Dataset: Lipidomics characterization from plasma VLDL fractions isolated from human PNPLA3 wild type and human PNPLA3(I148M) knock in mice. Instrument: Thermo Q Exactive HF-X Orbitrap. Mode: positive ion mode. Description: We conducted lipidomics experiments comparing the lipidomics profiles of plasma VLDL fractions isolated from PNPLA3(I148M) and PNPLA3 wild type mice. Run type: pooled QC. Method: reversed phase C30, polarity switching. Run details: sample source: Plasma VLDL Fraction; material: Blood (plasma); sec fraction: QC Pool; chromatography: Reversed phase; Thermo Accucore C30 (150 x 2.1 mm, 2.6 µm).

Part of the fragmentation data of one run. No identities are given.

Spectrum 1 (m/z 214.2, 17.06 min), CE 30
major (40-100%) | 53.7; 62.8; 62.9; 63.1; 65.5; 68.1; 68.2; 71.0; 80.8; 81.5; 91.3; 91.6; 104.0; 140.0; 154.2; 160.6; 168.5; 174.6; 177.7; 188.0; 189.4; 192.0; 193.0; 193.0

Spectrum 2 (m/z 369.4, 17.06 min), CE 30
major (40-100%) | 65.4; 80.5; 301.5
moderate (10-40%) | 50.1; 52.4; 53.4; 62.8; 62.9; 65.4; 65.4; 66.6; 77.1; 80.9; 85.0; 86.1; 90.6; 106.7; 113.1; 137.8; 328.0

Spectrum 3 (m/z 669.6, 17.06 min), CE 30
major (40-100%) | 61.7; 63.2; 66.0; 69.8; 73.8; 100.0; 108.2; 221.1; 301.5; 363.3; 408.2; 622.9
moderate (10-40%) | 71.2; 89.3

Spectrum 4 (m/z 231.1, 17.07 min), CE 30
major (40-100%) | 61.3; 62.9; 62.9; 65.4; 65.5; 71.0; 76.0; 79.5; 92.6; 111.9; 204.7

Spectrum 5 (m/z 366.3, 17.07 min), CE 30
major (40-100%) | 221.7
moderate (10-40%) | 51.6; 59.2; 59.3; 60.9; 61.0; 63.0; 65.1; 66.5; 68.1; 68.2; 76.0; 87.3; 132.8; 186.3; 265.6; 291.0; 301.5

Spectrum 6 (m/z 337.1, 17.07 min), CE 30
major (40-100%) | 63.4; 63.9; 66.7; 68.7; 69.8; 72.8; 81.5; 89.2; 108.2; 112.0; 120.7; 136.3; 148.6; 154.4; 173.2; 184.1; 193.7; 210.7; 222.7; 222.8; 265.8; 276.2; 301.5

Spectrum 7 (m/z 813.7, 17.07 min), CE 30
major (40-100%) | 111.1; 224.9
moderate (10-40%) | 63.1; 65.3; 68.2; 68.2; 70.4; 71.0; 77.3; 84.5; 92.6; 103.4; 117.1; 125.8; 250.8; 314.9; 359.9; 367.3; 431.5; 504.3; 528.7; 565.6; 688.0

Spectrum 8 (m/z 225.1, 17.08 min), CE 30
major (40-100%) | 223.0
moderate (10-40%) | 53.6; 58.2; 59.0; 59.6; 59.8; 60.0; 63.0; 63.0; 65.5; 65.5; 71.1; 72.0; 77.4; 84.5; 89.6; 93.4; 103.5; 117.7; 119.8; 140.6; 205.3; 218.8

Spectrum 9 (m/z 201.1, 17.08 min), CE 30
major (40-100%) | 50.8; 57.5; 65.5; 68.2; 71.0; 71.1; 74.1; 77.3; 77.4; 80.8; 107.3; 129.4; 131.9; 168.2; 175.7

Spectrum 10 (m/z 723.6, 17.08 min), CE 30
major (40-100%) | 301.5
moderate (10-40%) | 50.7; 53.7; 61.3; 63.3; 64.8; 65.1; 65.5; 68.1; 77.5; 77.5; 108.7; 171.2; 181.6; 215.5; 236.4; 279.4; 409.5; 679.3; 679.3

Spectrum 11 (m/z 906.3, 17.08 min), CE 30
major (40-100%) | 62.9; 224.8; 596.2
moderate (10-40%) | 62.8; 66.5; 67.2; 73.1; 79.6; 81.0; 81.7; 97.2; 98.7; 100.4; 115.4; 118.0; 139.7; 161.3; 182.6; 208.8; 292.4; 414.4; 436.1; 455.2; 516.2; 558.5; 583.1; 868.2

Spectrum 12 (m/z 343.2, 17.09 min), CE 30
major (40-100%) | 54.8; 58.2; 62.8; 62.8; 62.9; 62.9; 65.3; 65.3; 65.4; 70.9; 80.6; 84.4; 86.4; 88.2; 118.1; 161.9; 163.1; 203.6; 224.0; 227.9; 301.5; 301.5; 324.4

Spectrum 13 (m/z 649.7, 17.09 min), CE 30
major (40-100%) | 57.9; 58.7; 68.5; 68.7; 70.3; 72.6; 73.5; 93.6; 122.8; 143.3; 164.6; 203.9; 211.1; 225.3; 301.5; 343.1; 610.8
moderate (10-40%) | 148.5

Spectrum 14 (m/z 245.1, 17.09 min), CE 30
major (40-100%) | 222.6
moderate (10-40%) | 52.1; 58.1; 67.8; 67.8; 67.9; 68.0; 70.7; 70.7; 70.8; 73.8; 88.2; 101.8; 108.3; 112.7; 140.8; 143.4; 151.1; 166.5; 175.1; 190.3; 225.6

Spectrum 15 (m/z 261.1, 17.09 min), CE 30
major (40-100%) | 221.9; 222.0
moderate (10-40%) | 52.2; 60.4; 62.4; 62.6; 65.1; 65.2; 65.7; 67.9; 77.0; 77.0; 82.0; 83.9; 84.3; 110.7; 128.9; 129.4; 220.6; 229.4

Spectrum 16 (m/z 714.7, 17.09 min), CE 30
major (40-100%) | 58.5; 68.4; 68.5; 70.0; 72.8; 82.5; 85.0; 289.0; 301.5; 301.5; 338.5; 368.7; 389.1
moderate (10-40%) | 109.9; 111.6; 113.7

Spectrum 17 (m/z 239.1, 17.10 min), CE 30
major (40-100%) | 224.3
moderate (10-40%) | 56.8; 59.9; 65.3; 74.4; 81.7; 92.9; 96.9; 100.8; 106.1; 115.3; 121.4; 150.1; 185.3; 221.9; 223.4

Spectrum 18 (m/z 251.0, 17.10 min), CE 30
major (40-100%) | 220.9
moderate (10-40%) | 52.6; 61.6; 63.0; 63.0; 65.6; 67.0; 71.0; 71.0; 77.1; 95.1; 95.6; 97.5; 102.1; 156.2; 176.8

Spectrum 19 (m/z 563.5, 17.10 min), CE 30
major (40-100%) | 301.5
moderate (10-40%) | 50.4; 62.9; 65.3; 65.5; 86.9; 102.1; 102.1; 103.4; 107.5; 119.3; 163.0; 201.7; 260.9; 314.7; 330.4; 442.1; 446.6; 506.8; 518.3; 554.4

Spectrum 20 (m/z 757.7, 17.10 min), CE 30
major (40-100%) | 60.4; 224.6; 569.4
moderate (10-40%) | 53.0; 53.5; 61.6; 65.3; 65.3; 70.8; 73.9; 85.5; 108.1; 127.3; 164.6; 169.6; 325.8; 329.9; 385.6; 417.4; 531.5; 544.5; 666.7

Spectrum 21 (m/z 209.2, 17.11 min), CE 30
major (40-100%) | 52.1; 53.4; 54.0; 54.6; 55.7; 65.5; 65.6; 68.2; 68.2; 73.8; 73.8; 75.8; 77.3; 78.4; 81.9; 83.8; 84.6; 87.7; 92.1; 98.9; 146.9; 150.5; 168.1

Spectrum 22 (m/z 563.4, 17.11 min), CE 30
major (40-100%) | 71.0; 77.1; 165.4; 177.1; 224.4; 301.5; 414.3
moderate (10-40%) | 50.8; 51.2; 55.0; 56.1; 62.9; 62.9; 65.3; 65.4; 69.2; 88.5; 95.2; 100.6; 102.3; 125.9; 164.3; 234.3; 330.9

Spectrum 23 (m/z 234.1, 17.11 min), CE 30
major (40-100%) | 50.0; 57.4; 63.3; 63.3; 63.4; 64.1; 68.4; 68.6; 68.7; 71.5; 78.0; 81.5; 82.7; 87.6; 97.1; 99.0; 141.2; 181.4; 208.6; 218.4; 224.7

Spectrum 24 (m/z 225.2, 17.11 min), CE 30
major (40-100%) | 52.4; 56.6; 60.4; 60.6; 62.9; 63.0; 65.1; 65.5; 67.6; 73.8; 84.3; 89.2; 103.7; 142.3; 147.3; 173.8

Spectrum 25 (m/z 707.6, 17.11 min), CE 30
major (40-100%) | 50.8; 58.5; 62.7; 62.9; 64.5; 65.3; 74.1; 102.1; 105.2; 123.6; 190.7; 212.2; 218.0; 218.5; 220.8; 265.3; 301.5; 361.3; 371.4; 375.6; 382.8; 537.7; 591.2

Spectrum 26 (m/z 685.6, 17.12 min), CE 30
major (40-100%) | 50.3; 57.7; 60.4; 60.5; 60.5; 62.2; 62.8; 65.4; 71.0; 77.3; 77.4; 80.7; 82.1; 86.7; 99.2; 99.4; 114.0; 217.8; 225.6; 301.5; 302.8; 577.1

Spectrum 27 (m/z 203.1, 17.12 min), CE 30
major (40-100%) | 51.7; 53.3; 62.8; 65.3; 65.3; 65.5; 70.9; 73.8; 84.5; 90.2; 115.3; 120.0; 124.9

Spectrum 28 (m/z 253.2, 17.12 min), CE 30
major (40-100%) | 52.3; 60.9; 66.0; 71.0; 76.6; 108.4; 108.4; 115.3; 173.5; 224.2; 224.2

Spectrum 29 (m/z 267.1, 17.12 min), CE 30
major (40-100%) | 222.9
moderate (10-40%) | 50.5; 51.5; 62.8; 62.9; 62.9; 65.4; 71.0; 71.2; 74.1; 83.0; 92.8; 100.5; 109.0; 119.7; 150.5; 161.0; 167.5; 182.2; 186.9; 203.0; 210.3; 226.0; 240.5; 260.3

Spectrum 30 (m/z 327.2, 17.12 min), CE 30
major (40-100%) | 301.5
moderate (10-40%) | 58.0; 65.5; 65.6; 67.6; 68.1; 68.3; 74.1; 74.9; 77.5; 78.4; 137.0; 176.9; 181.9; 203.3; 204.0; 227.4; 255.5; 275.8; 293.2; 320.1

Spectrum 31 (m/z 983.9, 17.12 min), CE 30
major (40-100%) | 301.5
moderate (10-40%) | 74.1; 77.3; 84.4; 88.3; 89.8; 101.9; 103.4; 104.5; 113.2; 145.8; 230.7; 243.9; 252.5; 310.7; 399.0; 436.4; 592.0; 774.3; 809.2

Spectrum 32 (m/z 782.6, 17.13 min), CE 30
major (40-100%) | 55.1; 59.0; 59.6; 62.8; 64.1; 66.5; 68.0; 70.9; 70.9; 73.9; 77.1; 84.2; 90.9; 102.1; 117.6; 125.0; 206.1; 224.9; 263.5; 297.7; 301.5; 307.5; 351.0; 379.8; 387.9; 506.5; 527.8; 650.3

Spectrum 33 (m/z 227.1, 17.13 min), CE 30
major (40-100%) | 51.9; 54.1; 56.8; 63.4; 63.4; 66.0; 66.0; 75.7; 77.9; 83.3; 110.7; 129.5; 131.2; 141.6; 224.9; 225.4

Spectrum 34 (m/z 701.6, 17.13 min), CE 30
major (40-100%) | 55.5; 58.8; 63.0; 65.0; 65.5; 68.1; 68.2; 77.9; 80.8; 83.0; 87.5; 96.0; 102.3; 105.1; 135.6; 166.9; 176.4; 182.3; 223.8; 223.8; 224.3; 307.1; 352.9; 587.3
moderate (10-40%) | 56.2; 74.3; 83.9; 84.4; 99.1; 103.6; 224.3

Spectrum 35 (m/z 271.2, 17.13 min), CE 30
major (40-100%) | 57.7; 62.8; 62.9; 63.3; 63.4; 65.3; 65.4; 67.2; 68.0; 70.9; 73.9; 74.0; 88.5; 90.2; 91.1; 92.8; 98.3; 102.3; 109.1; 126.9; 167.8; 179.4; 233.9; 267.0

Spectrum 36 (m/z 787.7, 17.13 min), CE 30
major (40-100%) | 58.2; 58.3; 62.4; 65.4; 68.1; 70.8; 73.9; 84.5; 91.3; 102.1; 181.2; 225.1; 225.2; 248.0; 253.1; 432.6; 477.8; 702.2; 726.1

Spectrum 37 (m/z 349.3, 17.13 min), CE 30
major (40-100%) | 222.6
moderate (10-40%) | 51.0; 56.6; 59.1; 59.5; 60.7; 63.5; 64.4; 65.6; 66.0; 67.0; 68.8; 73.6; 91.9; 109.3; 147.7; 204.6; 205.1; 222.6; 235.0; 278.2; 329.9

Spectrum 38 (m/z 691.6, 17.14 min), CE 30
major (40-100%) | 71.1; 225.2; 513.9
moderate (10-40%) | 57.0; 62.8; 62.9; 62.9; 65.4; 65.4; 65.4; 65.5; 68.1; 68.4; 71.0; 71.1; 74.1; 77.2; 80.8; 81.5; 84.5; 87.6; 92.7; 100.5; 100.7; 156.3; 159.9; 176.6; 188.9; 276.2; 365.4; 410.0; 469.7; 529.1

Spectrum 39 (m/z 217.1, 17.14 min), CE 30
major (40-100%) | 56.2; 63.0; 65.5; 65.5; 68.2; 68.2; 68.2; 71.0; 75.4; 83.7; 87.1; 87.7; 92.9; 93.0; 94.2; 102.1; 104.5; 129.3; 138.4; 149.4; 176.5; 201.4; 208.1

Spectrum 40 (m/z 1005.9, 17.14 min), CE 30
major (40-100%) | 221.9
moderate (10-40%) | 77.2; 80.9; 82.8; 82.8; 89.2; 98.3; 104.2; 109.1; 121.6; 149.8; 175.0; 194.0; 246.4; 253.1; 301.5; 363.8; 396.5; 459.7; 474.4; 512.6; 677.3; 800.6
